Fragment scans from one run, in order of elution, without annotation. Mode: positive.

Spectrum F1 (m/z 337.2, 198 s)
major, over 30%: 301.1 / 319.1. moderate, 10 to 30%: 253.1. minor, up to 10%: 186.9 / 238.1 / 274.0 / 283.1.

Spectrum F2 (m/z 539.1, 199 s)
major, over 30%: 257.0 / 419.2. moderate, 10 to 30%: 317.0 / 359.1 / 377.1. minor, up to 10%: 197.0 / 269.1 / 281.2 / 286.9 / 293.0 / 299.1 / 311.1 / 323.1 / 329.0 / 341.1 / 401.2 / 449.1 / 479.1 / 521.1.

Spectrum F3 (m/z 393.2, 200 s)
major, over 30%: 357.1 / 375.2. moderate, 10 to 30%: 237.0 / 348.1. minor, up to 10%: 219.0 / 273.0 / 276.1 / 286.2 / 294.1 / 330.2 / 347.2 / 358.2 / 376.2 / 393.1.

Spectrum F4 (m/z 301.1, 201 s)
major, over 30%: 253.0 / 256.0 / 265.1. moderate, 10 to 30%: 157.9 / 172.0 / 208.0 / 221.1 / 226.1 / 238.0 / 283.1. minor, up to 10%: 109.9 / 111.9 / 127.0 / 129.9 / 153.0 / 156.1 / 176.0 / 185.1 / 194.0 / 203.0 / 220.0 / 239.0.

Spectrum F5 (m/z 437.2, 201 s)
major, over 30%: 257.1 / 275.0 / 377.1 / 419.1. moderate, 10 to 30%: 347.1 / 365.2. minor, up to 10%: 184.9 / 203.0 / 287.1 / 305.0 / 306.1 / 317.1 / 329.1 / 359.2 / 378.2 / 389.1 / 401.2 / 407.0 / 437.2.

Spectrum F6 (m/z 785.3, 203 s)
major, over 30%: 589.2. moderate, 10 to 30%: 393.2 / 611.2. minor, up to 10%: 575.3 / 593.3 / 767.3.

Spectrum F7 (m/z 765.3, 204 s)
major, over 30%: 590.4 / 591.3. moderate, 10 to 30%: 573.2. minor, up to 10%: 393.2 / 423.0 / 492.3 / 528.2 / 546.3 / 555.2 / 568.4 / 569.4 / 571.4 / 572.4 / 589.4.

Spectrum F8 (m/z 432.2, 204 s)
major, over 30%: 234.0 / 347.1 / 372.1. moderate, 10 to 30%: 252.0 / 270.0 / 287.1 / 306.1 / 329.1 / 348.1 / 414.2. minor, up to 10%: 179.9 / 192.0 / 203.0 / 210.0 / 215.9 / 271.1 / 275.2 / 305.1 / 342.1 / 345.0 / 373.1 / 415.2.

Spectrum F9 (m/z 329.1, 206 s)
major, over 30%: 167.0 / 185.0 / 311.1. moderate, 10 to 30%: 259.1 / 269.0 / 301.1. minor, up to 10%: 148.9 / 202.9 / 234.0 / 239.2 / 241.0 / 249.0 / 268.3 / 271.1 / 281.1 / 283.2 / 285.1 / 288.3 / 293.0 / 299.1 / 319.7 / 329.1.

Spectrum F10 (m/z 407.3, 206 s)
major, over 30%: 227.0 / 245.0 / 333.1 / 347.2 / 389.1. moderate, 10 to 30%: 305.1 / 348.2. minor, up to 10%: 184.9 / 203.0 / 246.0 / 273.2 / 281.2 / 317.1 / 318.1 / 345.3 / 349.2 / 361.1 / 362.2 / 363.0 / 375.2 / 390.1 / 397.8.

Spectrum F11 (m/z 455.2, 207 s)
major, over 30%: 293.0. moderate, 10 to 30%: 275.1 / 329.0 / 427.2. minor, up to 10%: 185.0 / 203.0 / 218.9 / 265.0 / 294.1 / 311.0 / 328.3 / 353.1 / 355.2 / 364.8 / 395.2 / 407.2 / 409.2 / 411.2 / 419.1 / 428.2 / 437.3 / 455.2.

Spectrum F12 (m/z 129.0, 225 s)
major, over 30%: 83.8 / 110.9 / 111.9. minor, up to 10%: 84.8 / 96.8 / 100.9 / 107.8 / 108.4 / 113.8 / 119.4 / 128.9.

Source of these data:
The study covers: Echinacea purpurea, Withania somnifera, Actaea racemosa
Instrument: LTQ XL
Preparation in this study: Plant material and supplements extracted; some extracts fractionated by water-methanol steps; analysed by LC-MS/MS on an LTQ XL.
Material: commercial supplement
Study: Analysis of botanicals and botanical supplements by LC-MS/MS-based molecular networking: approaches for annotating plant metabolites and authentication
